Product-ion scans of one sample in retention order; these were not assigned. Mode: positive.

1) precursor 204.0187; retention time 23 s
top | 98.9777, 176.9870
high | 116.9851, 132.9587, 158.9762
mid | 87.0461, 134.9924, 142.9512, 150.9704, 158.0085, 158.8429, 162.9974, 174.9863, 175.9968, 195.0144
low | 101.0087, 102.9685, 106.9938, 140.0025, 157.9731, 159.0081, 160.1345, 167.9807, 179.9724, 181.0065, 186.9681, 199.0065

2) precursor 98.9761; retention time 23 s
top | 98.9765
low | 97.9596

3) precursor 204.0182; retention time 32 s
top | 158.9761, 176.9890
high | 98.9746, 150.9684
mid | 84.9590, 113.0141, 116.9907, 120.9825, 130.9641, 131.0323, 132.9587, 132.9986, 145.0037, 156.9763, 158.0084, 160.9705, 162.9685, 162.9879, 163.0135, 173.9763, 177.1021, 181.0251, 194.9915, 195.0174, 200.0073, 204.0144
low | 113.9655, 140.0002

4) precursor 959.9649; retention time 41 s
top | 959.9636
low | 113.0687, 208.8742, 308.2898, 408.7143, 448.0008, 646.9229, 657.4452, 667.8858, 749.7473, 763.5740, 770.3791, 774.9448, 776.1938, 776.8196, 800.2454, 825.7156, 831.8560, 867.9911, 885.2856, 894.5645, 922.0026, 948.4261

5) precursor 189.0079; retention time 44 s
top | 98.9753, 116.9868
high | 134.9938
mid | 97.9900, 100.9901, 102.9711, 120.0821, 127.0246, 142.9960, 146.9935, 148.9719, 155.0679, 160.9887, 162.9774, 163.0280, 166.9097, 170.9087, 172.9885, 183.0180
low | 130.0994, 132.9578, 155.1094, 165.0189, 168.9997, 170.9756, 177.9763, 179.0190, 182.9679

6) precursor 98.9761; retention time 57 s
top | 98.9756
low | 97.9928

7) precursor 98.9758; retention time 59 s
top | 98.9743
low | 96.5327

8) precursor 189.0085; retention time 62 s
top | 98.9756
high | 116.9831, 189.0098
mid | 86.9555, 99.0791, 100.9923, 102.9815, 125.9885, 127.9566, 128.9882, 132.9643, 133.9768, 134.9877, 141.9993, 142.0385, 142.9615, 143.0111, 144.9579, 146.9739, 147.0033, 149.0422, 152.9546, 162.0112, 165.0090, 165.9948, 166.0134, 166.9907, 171.0825

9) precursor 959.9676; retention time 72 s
top | 959.9652
mid | 355.9135, 396.9177, 440.4290, 501.8890, 526.6065, 650.9537, 711.3149, 717.9599, 733.8271, 743.7996, 758.6937, 763.7911, 828.7605, 851.3511, 857.5631, 957.9537
low | 233.1134, 613.9499, 636.4545, 752.7626, 784.1027, 785.8387, 801.7112, 803.7293, 831.7672, 858.2044, 902.0105

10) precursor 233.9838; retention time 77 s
top | 132.9579, 192.9779
high | 174.9691, 191.9724, 207.0179
mid | 116.9858, 118.9190, 128.9812, 142.9575, 145.0193, 150.9675, 163.0205, 165.0137, 173.9579, 174.0305, 176.9832, 188.9859, 190.9835, 194.9790, 209.9826
low | 130.9653, 132.8590, 175.0266, 189.0327, 198.9744, 205.0238, 210.9880, 228.9454

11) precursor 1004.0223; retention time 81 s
top | 943.9933
mid | 512.8458, 545.1501, 697.8866, 764.6424, 790.8852, 872.3438, 944.9779
low | 414.9878, 475.7647, 633.8467, 760.8438, 786.0208, 800.9333, 810.6550, 884.7121, 905.5784, 906.4979, 945.9934, 951.0121, 984.7794

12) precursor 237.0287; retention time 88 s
top | 195.0181
high | 98.9774, 158.9974, 177.0088, 237.0309
mid | 116.9896, 160.0013, 182.9501, 208.0212, 209.0350, 212.9987, 219.0337
low | 120.9139, 134.9611, 136.0022, 149.9889, 150.9660, 156.9546, 164.9855, 166.0072, 167.0364, 176.9499, 178.0173, 196.0168, 209.0003, 210.9908, 211.9649, 217.9878

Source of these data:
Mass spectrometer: maXis
Sample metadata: run type: pooled QC
Dataset: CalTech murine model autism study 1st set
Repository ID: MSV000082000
